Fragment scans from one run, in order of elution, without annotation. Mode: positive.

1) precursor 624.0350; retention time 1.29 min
Peak m/z	abundance (%)
393.9709	5.4
455.9897	6.1
475.9930	4.7
540.0037	13.2
558.0126	5.5
622.0284	100.0

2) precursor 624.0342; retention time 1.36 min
Peak m/z	abundance (%)
393.9704	8.7
413.9717	4.3
455.9883	6.5
475.9919	4.2
477.9879	7.5
540.0052	10.1
558.0159	7.4
622.0291	100.0

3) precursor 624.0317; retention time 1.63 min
Peak m/z	abundance (%)
393.9711	7.7
455.9889	5.4
475.9945	4.7
477.9867	5.8
540.0049	12.3
558.0135	6.7
622.0291	100.0

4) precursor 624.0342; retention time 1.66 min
Peak m/z	abundance (%)
291.9388	4.1
331.9549	4.5
393.9695	4.5
475.9956	4.7
477.9889	5.5
540.0040	12.1
622.0289	100.0
624.0336	4.7

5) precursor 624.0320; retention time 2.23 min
Peak m/z	abundance (%)
331.9577	5.7
393.9685	6.4
415.9701	6.1
455.9882	5.1
475.9973	7.8
477.9897	5.5
540.0044	16.5
622.0289	100.0

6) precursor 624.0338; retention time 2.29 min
Peak m/z	abundance (%)
291.9344	4.0
292.9198	4.5
393.9669	7.3
413.9802	4.6
455.9891	5.6
475.9931	5.2
477.9899	7.1
540.0035	15.0
558.0168	7.6
622.0283	100.0

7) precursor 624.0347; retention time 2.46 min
Peak m/z	abundance (%)
331.9565	4.2
393.9684	6.4
413.9748	7.3
415.9715	6.4
475.9937	6.8
477.9860	7.1
540.0034	11.6
558.0181	7.2
622.0280	100.0

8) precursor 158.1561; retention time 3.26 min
Peak m/z	abundance (%)
102.0921	13.1
103.0943	1.5
158.1554	100.0

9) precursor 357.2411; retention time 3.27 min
Peak m/z	abundance (%)
158.1535	11.5
180.1358	45.6
181.1219	7.2
203.1046	100.0
221.1155	14.3

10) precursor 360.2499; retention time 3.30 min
Peak m/z	abundance (%)
180.1357	56.2
181.1223	14.6
203.1041	100.0
204.1074	8.4
221.1128	12.2

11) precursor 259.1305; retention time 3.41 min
Peak m/z	abundance (%)
107.0858	6.2
121.0676	7.5
123.0831	5.5
135.1160	16.3
139.0743	7.9
145.1026	9.2
150.0880	5.0
163.1102	16.1
164.1156	4.8
180.1362	59.1
181.1229	100.0
182.1273	8.8
199.1105	8.8
203.1013	7.8
219.1000	4.8

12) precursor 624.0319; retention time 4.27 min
Peak m/z	abundance (%)
289.9410	4.8
331.9523	7.5
393.9713	9.9
455.9895	7.7
477.9854	8.6
540.0028	14.5
558.0169	7.4
622.0283	100.0

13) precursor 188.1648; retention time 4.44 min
Peak m/z	abundance (%)
132.1024	44.3
188.1644	100.0

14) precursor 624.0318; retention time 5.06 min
Peak m/z	abundance (%)
331.9536	4.4
393.9704	5.1
415.9680	4.7
475.9902	5.5
477.9847	5.1
540.0031	16.4
622.0291	100.0

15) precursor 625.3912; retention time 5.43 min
Peak m/z	abundance (%)
207.9841	8.4
303.0965	7.8
310.9459	5.4
313.1846	5.4
331.9559	7.8
333.9443	5.4
336.9362	5.3
352.9415	8.4
393.9667	9.2
413.9829	6.1
455.9849	15.5
477.9872	8.3
478.9895	6.1
540.0059	12.2
558.0207	14.0
622.0291	100.0
623.0330	25.4
625.3925	35.3

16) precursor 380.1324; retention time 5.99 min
Peak m/z	abundance (%)
219.0626	4.2
321.1764	5.3
380.1308	100.0

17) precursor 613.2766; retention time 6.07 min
Peak m/z	abundance (%)
301.1406	20.4
302.1434	5.4
335.1259	100.0
336.1277	21.2

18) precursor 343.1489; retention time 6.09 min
Peak m/z	abundance (%)
105.0711	2.4
119.0897	2.4
156.1365	1.4
187.0078	1.4
220.1132	2.3
277.2181	1.5
301.1407	20.5
302.1452	4.3
343.1481	100.0

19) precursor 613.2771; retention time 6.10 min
Peak m/z	abundance (%)
205.0815	4.5
301.1414	34.8
302.1428	9.2
335.1245	100.0
335.1728	10.1
336.1288	33.1
337.1332	7.6
343.1458	8.3

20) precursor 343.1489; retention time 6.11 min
Peak m/z	abundance (%)
100.0784	1.6
105.0687	5.2
117.0712	1.5
131.0879	1.7
156.1375	3.8
187.0052	1.8
220.1176	1.3
257.1868	1.6
271.0811	2.6
291.2029	2.5
301.1395	8.2
302.1369	1.9
343.1484	100.0

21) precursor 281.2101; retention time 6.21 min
Peak m/z	abundance (%)
121.0277	5.7
149.0234	100.0
150.0259	20.1
205.0879	5.3
249.1844	10.9

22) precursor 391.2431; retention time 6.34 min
Peak m/z	abundance (%)
149.0198	15.9
167.9923	16.5
212.0370	10.9
240.0346	100.0
241.0414	32.9
242.0323	13.7
273.0136	51.0
275.0087	11.4

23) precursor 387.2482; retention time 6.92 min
Peak m/z	abundance (%)
145.1058	5.5
153.0688	6.0
157.1386	4.9
165.0705	10.3
166.0780	26.0
167.0819	6.9
181.1013	8.4
196.0833	5.9
243.0570	8.8
256.1263	6.5
257.1319	5.8
261.0699	12.2
262.0703	5.3
279.0814	8.3
309.2034	9.3
369.1243	100.0
370.1280	27.9

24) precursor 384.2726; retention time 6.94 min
Peak m/z	abundance (%)
165.0700	15.2
166.0769	10.2
179.0901	4.2
196.0833	4.4
243.0574	9.8
255.1202	4.4
256.1242	9.5
261.0690	12.0
279.0766	6.3
309.2052	6.2
369.1241	100.0
370.1273	17.8

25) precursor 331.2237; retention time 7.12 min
Peak m/z	abundance (%)
117.0704	7.4
119.0880	6.2
129.0695	17.2
131.0833	14.0
149.0577	12.2
149.0934	8.9
159.1185	5.8
171.1189	5.8
173.1308	7.8
255.2100	7.8
265.1935	7.6
313.2296	5.5
329.2084	6.5
329.2436	8.5
331.2242	100.0

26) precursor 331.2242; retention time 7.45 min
Peak m/z	abundance (%)
107.0924	4.5
117.0684	9.4
131.0828	7.8
135.0833	5.1
145.1015	5.0
149.0226	6.3
155.0862	4.6
157.1040	7.0
159.1107	7.4
171.1149	8.7
176.1499	4.6
179.1066	4.6
191.1416	7.7
265.2519	5.7
329.2428	12.0
331.2229	100.0

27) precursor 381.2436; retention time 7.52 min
Peak m/z	abundance (%)
135.1160	6.9
145.0986	5.1
161.1315	3.9
163.1458	7.6
165.1254	3.1
173.1310	3.7
175.1437	3.2
202.1664	4.3
247.1609	3.2
255.1771	3.0
257.2236	4.9
259.2412	20.8
260.2498	3.2
287.2409	6.2
303.2318	10.4
304.2331	3.6
305.2134	2.9
305.2466	27.0
306.2486	4.1
325.2149	11.4
343.2199	2.9
381.2425	100.0

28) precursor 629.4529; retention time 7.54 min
Peak m/z	abundance (%)
325.2139	60.9
326.2185	9.8
327.2290	100.0
328.2332	14.8
331.2217	12.0
343.2229	11.8
345.2431	10.8
346.2431	4.7
627.4327	5.8
629.4496	10.1

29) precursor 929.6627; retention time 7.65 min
Peak m/z	abundance (%)
325.2137	100.0
326.2166	23.0
327.2267	8.0
343.2255	33.1
344.2240	6.6
627.4365	54.8
628.4404	27.0
629.4425	10.7
630.4571	7.1

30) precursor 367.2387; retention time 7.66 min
Peak m/z	abundance (%)
156.1396	5.4
172.1155	3.4
181.0816	2.9
325.2123	54.9
326.2194	13.1
327.2307	3.3
328.2356	3.3
343.2255	18.2
344.2238	7.5
365.2663	8.8
367.2386	100.0

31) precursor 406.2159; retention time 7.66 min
Peak m/z	abundance (%)
103.0567	6.0
105.0700	50.9
106.0729	8.0
198.0913	7.1
302.1530	64.6
303.1599	14.1
325.2158	4.6
326.2158	9.2
327.2272	10.8
328.2304	8.5
343.2282	6.9
348.1911	4.9
367.2386	25.3
368.2383	7.2
369.2831	4.4
406.2162	100.0

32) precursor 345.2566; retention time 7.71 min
Peak m/z	abundance (%)
156.1387	100.0
157.1417	12.4
172.1173	4.7
343.2277	4.1
345.2564	10.5

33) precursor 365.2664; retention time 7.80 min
Peak m/z	abundance (%)
107.0874	4.6
149.1322	13.8
177.1614	4.7
227.1718	3.8
234.1537	3.9
259.2448	11.9
260.2439	4.8
275.1603	6.7
305.2490	14.0
306.2523	4.3
325.2142	7.7
327.2292	31.8
327.2801	8.1
328.2331	3.8
343.2206	6.1
345.2415	7.3
363.3093	5.5
365.2663	100.0

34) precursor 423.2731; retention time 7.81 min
Peak m/z	abundance (%)
109.1041	6.2
130.1628	5.5
145.1202	7.8
149.0231	100.0
150.0254	20.3
167.0325	10.0
185.1352	7.7
266.2448	5.1
344.1803	10.3

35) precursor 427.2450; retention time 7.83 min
Peak m/z	abundance (%)
124.0339	6.0
124.0860	4.9
125.0899	5.5
141.0714	4.0
249.1446	4.1
351.2486	5.1
427.2453	100.0

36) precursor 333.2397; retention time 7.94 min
Peak m/z	abundance (%)
95.0835	4.5
133.1011	8.0
135.1161	8.3
147.1182	5.3
158.0879	5.0
161.1094	5.3
163.1454	7.4
171.1180	4.6
285.2234	5.1
292.2610	12.4
331.2232	13.8
333.2398	100.0

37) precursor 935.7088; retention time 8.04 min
Peak m/z	abundance (%)
327.2311	100.0
328.2328	27.0
345.2405	27.1
346.2440	5.5
631.4711	56.4
632.4734	25.0
633.4767	5.4

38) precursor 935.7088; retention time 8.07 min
Peak m/z	abundance (%)
327.2309	100.0
328.2332	28.3
345.2401	23.6
346.2434	6.0
631.4709	61.3
632.4729	25.9
633.4758	4.9

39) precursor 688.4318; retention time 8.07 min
Peak m/z	abundance (%)
272.0688	4.3
327.2299	10.8
384.1957	100.0
385.1970	36.1
386.1997	5.0
402.2037	4.4

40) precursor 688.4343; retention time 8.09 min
Peak m/z	abundance (%)
272.0680	4.5
327.2304	12.3
384.1959	100.0
385.1977	32.4
386.2000	5.0

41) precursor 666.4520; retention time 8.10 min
Peak m/z	abundance (%)
135.1168	6.3
177.1637	7.7
232.0763	4.3
250.0862	7.8
259.2425	68.8
260.2467	14.0
287.2363	11.0
305.2481	100.0
306.2510	21.7

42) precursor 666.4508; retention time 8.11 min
Peak m/z	abundance (%)
135.1165	5.9
149.1331	4.1
177.1645	9.1
181.1210	5.1
203.1781	4.8
232.0762	6.2
250.0867	6.9
259.2423	77.8
260.2443	14.0
269.2256	4.3
287.2367	11.6
305.2480	100.0
306.2509	28.1

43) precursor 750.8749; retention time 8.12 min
Peak m/z	abundance (%)
272.0672	7.5
384.1937	55.9
385.1977	100.0
386.1996	65.5
387.2031	8.5
387.2485	4.3
388.2570	4.1
403.2039	5.7
445.2557	5.6

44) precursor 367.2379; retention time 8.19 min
Peak m/z	abundance (%)
184.1237	4.5
305.2127	5.9
305.2531	12.0
306.2489	4.7
325.2131	12.4
326.2321	5.8
327.2290	100.0
328.2346	11.9
345.2374	30.8
346.2466	8.6
365.1383	4.9
365.2650	14.9
367.2377	24.1

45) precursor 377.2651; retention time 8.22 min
Peak m/z	abundance (%)
105.0335	7.0
105.0718	16.7
121.0316	4.5
183.0806	4.2
203.0784	4.5
204.0793	23.9
205.0889	4.5
206.0926	7.4
224.0434	4.2
225.0415	4.4
232.0754	56.2
233.0774	5.4
250.0864	100.0
251.0882	13.6
298.1594	7.8
317.2057	5.3
375.0804	5.9
375.2476	8.8
375.2838	4.1
377.2621	5.9

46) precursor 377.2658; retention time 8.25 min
Peak m/z	abundance (%)
105.0332	6.4
105.0730	9.3
182.0927	5.8
183.0788	6.7
203.0721	4.8
204.0792	22.6
224.0354	8.0
232.0758	61.3
233.0819	5.8
250.0852	100.0
250.1324	6.0
251.0910	10.8
298.1530	6.0
375.0770	5.3
377.2643	8.2

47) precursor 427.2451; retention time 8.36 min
Peak m/z	abundance (%)
185.1324	7.0
272.0715	4.1
285.2546	4.0
315.1174	13.3
316.1199	8.8
384.1938	18.2
385.1941	15.6
427.2446	100.0

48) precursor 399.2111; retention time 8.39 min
Peak m/z	abundance (%)
296.2976	13.0
323.2892	10.9
364.3601	11.6
365.3628	5.3
380.3524	13.0
381.3620	5.4
399.2117	100.0

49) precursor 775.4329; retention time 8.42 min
Peak m/z	abundance (%)
399.2141	100.0
400.2153	32.0
401.2103	11.2

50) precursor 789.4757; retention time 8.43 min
Peak m/z	abundance (%)
184.0758	15.8
273.1445	4.6
313.2727	9.9
399.2111	48.6
400.2143	12.4
401.2106	6.3
415.1842	100.0
416.1866	21.6
417.1841	9.6
539.2775	6.5
563.4669	6.6

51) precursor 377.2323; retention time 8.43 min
Peak m/z	abundance (%)
156.1405	100.0
157.1421	14.6
377.2300	11.7

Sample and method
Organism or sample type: Cyanobacteria
Instrument: maXis
Data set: Cyanobacteria Plate 32 33 34
